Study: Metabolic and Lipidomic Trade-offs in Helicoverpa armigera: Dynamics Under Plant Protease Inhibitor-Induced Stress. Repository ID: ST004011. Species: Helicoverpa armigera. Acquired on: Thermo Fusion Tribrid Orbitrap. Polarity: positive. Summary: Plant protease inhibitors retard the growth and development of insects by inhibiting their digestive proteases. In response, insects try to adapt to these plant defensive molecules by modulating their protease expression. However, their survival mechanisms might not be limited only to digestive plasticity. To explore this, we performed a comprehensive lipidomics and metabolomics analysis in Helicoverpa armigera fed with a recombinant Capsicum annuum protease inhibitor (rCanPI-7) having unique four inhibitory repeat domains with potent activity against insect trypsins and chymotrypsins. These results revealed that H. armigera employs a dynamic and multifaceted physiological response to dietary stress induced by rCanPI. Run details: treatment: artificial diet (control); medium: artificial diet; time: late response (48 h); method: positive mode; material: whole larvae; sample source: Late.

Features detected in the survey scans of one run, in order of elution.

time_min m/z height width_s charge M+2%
15.57 862.824 3.1e5 18 1 -
15.57 1060.986 3.0e5 12 1 -
15.57 886.590 2.8e5 9 - -
15.57 871.144 2.6e5 14 - -
15.57 1042.912 2.4e5 10 - -
15.57 912.837 1.5e5 7 - -
15.57 858.760 1.4e5 11 - -
15.60 970.880 8.6e5 14 1 -
15.60 870.695 6.2e5 54 1 -
15.60 935.803 5.2e5 30 1 -
15.60 923.804 4.2e5 12 1 -
15.60 1087.001 3.1e5 12 - -
15.60 844.680 2.7e5 47 1 -
15.60 1075.000 1.6e5 11 - -
15.60 868.825 1.5e5 14 - -
15.60 512.416 1.2e5 11 - -
15.63 878.776 8.4e5 9 - -
15.63 888.838 8.2e5 21 1 -
15.63 1155.025 2.6e5 19 1 -
15.63 1129.009 2.3e5 11 1 -
15.66 1182.045 1.4e5 16 - -
15.66 906.761 9.7e4 113 - -
15.66 226.714 9.3e4 14 - -
15.66 828.684 8.6e4 23 - -
15.66 836.807 8.4e4 9 - -
15.69 1010.911 6.8e5 14 1 -
15.69 371.315 6.0e4 117 - -
15.69 233.218 5.8e4 13 - -
15.72 1089.015 4.5e5 11 1 28
15.72 968.864 1.4e5 11 1 -
15.72 1005.807 1.3e5 12 - -
15.72 226.710 9.9e4 18 - -
15.72 1115.030 8.6e4 16 - -
15.72 226.961 7.4e4 13 - -
15.72 496.421 6.8e4 124 - -
15.72 226.964 5.5e4 14 - -
15.74 979.789 2.2e5 14 1 -
15.74 932.793 1.0e5 14 1 -
15.74 1093.971 8.5e4 11 - -
15.74 233.214 8.2e4 16 - -
15.74 429.373 6.9e4 25 - -
15.74 233.465 4.7e4 14 - -
15.78 353.232 9.8e4 130 - -
15.78 468.389 6.4e4 126 - -
15.78 800.653 6.2e4 22 - -
15.78 949.819 5.5e4 13 - -
15.78 1160.986 5.1e4 9 - -
15.80 806.796 1.0e6 13 1 18
15.80 914.853 2.5e5 14 1 -
15.80 989.852 1.8e5 14 1 -
15.80 987.903 1.6e5 11 - -
15.80 1103.031 1.0e5 16 - -
15.80 1044.926 7.5e4 20 1 -
15.80 701.631 6.3e4 24 - -
15.80 1129.046 5.3e4 14 1 -
15.80 429.388 4.6e4 97 - -
15.84 963.835 8.0e5 20 1 -
15.84 925.820 5.7e5 15 1 22
15.84 927.778 2.3e5 20 1 -
15.84 899.748 2.0e5 25 1 27
15.84 925.762 1.5e5 25 - -
15.84 953.793 1.1e5 22 1 -
15.84 311.185 1.1e5 119 - -
15.84 1116.034 8.4e4 13 - -
15.84 452.394 7.3e4 121 - -
15.84 832.812 6.8e4 22 - -
15.84 377.326 4.5e4 121 - -
15.86 977.851 2.5e5 11 1 -
15.86 1183.055 1.0e5 23 1 -
15.86 383.331 4.6e4 81 - -
15.86 861.774 4.2e4 43 - -
15.89 951.835 4.1e5 15 1 -
15.89 890.854 3.4e5 17 1 -
15.89 1157.042 2.0e5 15 1 39
15.89 999.912 1.7e5 13 - -
15.89 998.911 1.3e5 16 - -
15.89 893.795 8.3e4 11 1 -
15.89 1161.997 7.1e4 13 - -
15.89 919.810 5.2e4 13 - -
15.89 1188.013 5.1e4 7 - -
15.89 1015.866 4.6e4 22 - -
15.89 967.810 4.5e4 13 - -
15.93 916.869 2.0e5 22 1 -
15.93 1017.881 1.5e5 19 1 -
15.93 1131.025 1.2e5 15 1 40
15.93 864.839 1.0e5 13 1 -
15.93 1015.935 1.0e5 15 - -
15.93 895.810 6.6e4 17 - -
15.93 834.755 5.2e4 37 - -
15.93 941.795 4.9e4 7 - -
15.96 935.939 1.1e5 13 - -
15.96 1007.822 9.1e4 9 1 -
15.96 1072.960 5.4e4 15 1 -
15.96 385.351 5.3e4 119 - -
15.96 934.967 4.9e4 9 - -
15.99 964.908 2.2e5 11 1 -
15.99 1038.944 8.0e4 9 1 -
15.99 233.718 6.4e4 11 - -
15.99 233.722 4.5e4 11 - -
16.02 991.866 7.4e5 17 1 -
16.02 981.825 1.8e5 21 1 -
16.02 960.837 1.0e5 11 1 -
16.02 394.353 6.3e4 128 - -
16.02 934.808 5.4e4 9 - -
16.02 279.093 5.0e4 126 - -
16.05 392.287 4.3e4 112 - -
16.08 955.810 2.2e5 22 1 26
16.08 921.825 4.5e4 11 - -
16.08 1098.975 4.5e4 13 - -
16.11 834.828 9.9e5 13 1 18
16.11 860.844 4.7e4 13 - -
16.15 953.851 5.0e5 13 1 22
16.15 979.867 3.5e5 15 1 -
16.15 969.826 5.8e4 11 1 -
16.15 1185.068 4.7e4 30 - -
16.18 663.454 5.9e5 140 1 -
16.18 338.342 5.9e5 143 1 -
16.18 1000.927 3.8e5 13 1 -
16.18 923.884 2.2e5 15 1 -
16.18 391.284 1.4e5 117 - -
16.18 428.385 1.4e5 112 - -
16.18 1005.883 8.2e4 13 1 -
16.18 820.740 5.4e4 70 - -
16.18 1026.943 5.2e4 15 1 -
16.21 1014.943 7.4e5 18 - -
16.21 879.742 3.8e5 92 1 -
16.21 1019.898 1.6e5 22 1 -
16.21 905.758 1.5e5 97 - -
16.21 1040.959 9.7e4 18 1 -
16.21 903.741 6.7e4 94 - -
16.21 895.716 5.0e4 28 - -
16.21 890.781 4.6e4 37 - -
16.24 384.347 2.1e5 131 - -
16.24 918.882 6.4e4 17 1 -
16.24 447.347 5.3e4 110 - -
16.27 548.504 5.4e4 104 - -
16.30 993.882 7.1e5 15 1 30
16.30 1015.945 6.4e5 18 - -
16.30 983.841 2.0e5 15 1 33
16.30 1009.857 1.2e5 11 1 25
16.36 853.726 1.1e5 101 1 -
16.36 877.726 9.1e4 103 - -
16.36 927.813 4.7e4 37 - -
16.36 419.315 4.3e4 114 - -
16.39 665.461 7.1e4 117 - -
16.45 976.927 6.6e5 13 1 22
16.45 862.859 2.8e5 13 1 21
16.45 981.882 1.6e5 15 1 20
16.48 1002.943 2.9e5 15 1 -
16.48 1007.898 7.8e4 15 1 -
16.48 1028.959 6.1e4 15 1 -
16.58 584.473 4.4e4 126 - -
16.64 991.946 4.0e5 15 1 8
16.64 1016.959 2.9e5 15 1 -
16.64 995.898 1.8e5 15 1 20
16.64 412.853 7.8e4 104 - -
16.64 1042.974 7.7e4 20 1 -
16.64 336.326 4.2e4 123 - -
16.67 1021.913 7.9e4 16 1 27
16.70 410.856 1.2e5 101 - -
16.70 566.570 8.4e4 110 - -
16.70 808.754 4.4e4 93 - -
16.73 872.711 6.0e5 51 1 19
16.73 740.765 5.1e4 101 - -
16.73 604.790 4.8e4 104 - -
16.73 276.196 4.3e4 117 - -
16.79 537.535 1.6e5 110 - -
16.79 407.332 9.0e4 101 - -
16.79 606.787 4.8e4 97 - -
16.82 890.890 5.7e4 11 1 -
16.82 402.824 4.2e4 101 - -
16.82 1030.974 4.1e4 29 1 -
16.85 548.828 8.2e4 101 - -
16.85 1004.959 7.7e4 18 1 37
16.85 672.777 4.7e4 101 - -
16.85 433.256 4.2e4 101 - -
16.88 406.329 3.5e5 99 - -
16.88 478.844 9.1e4 103 - -
16.88 480.841 6.5e4 99 - -
16.88 342.869 4.5e4 106 - -
16.91 565.567 2.1e5 112 - -
16.91 707.491 1.6e5 93 - -
16.97 437.875 4.1e4 103 - -
17.00 1018.974 1.1e5 16 1 28
17.00 818.781 1.1e5 99 - -
17.00 742.762 5.0e4 99 - -
17.03 685.436 1.5e5 86 1 -
17.03 538.539 6.7e4 104 - -
17.03 1044.990 4.8e4 18 1 -
17.06 876.741 4.3e4 97 - -
17.09 413.266 1.5e5 88 - -
17.09 546.831 1.2e5 106 - -
17.09 846.696 5.3e4 51 - -
17.09 946.725 4.2e4 97 - -
17.12 898.728 7.7e4 47 1 -
17.15 674.774 4.4e4 99 - -
17.18 614.819 1.2e5 101 - -
17.18 810.750 4.8e4 103 - -
17.30 708.495 7.1e4 84 - -
17.33 414.269 4.2e4 99 - -
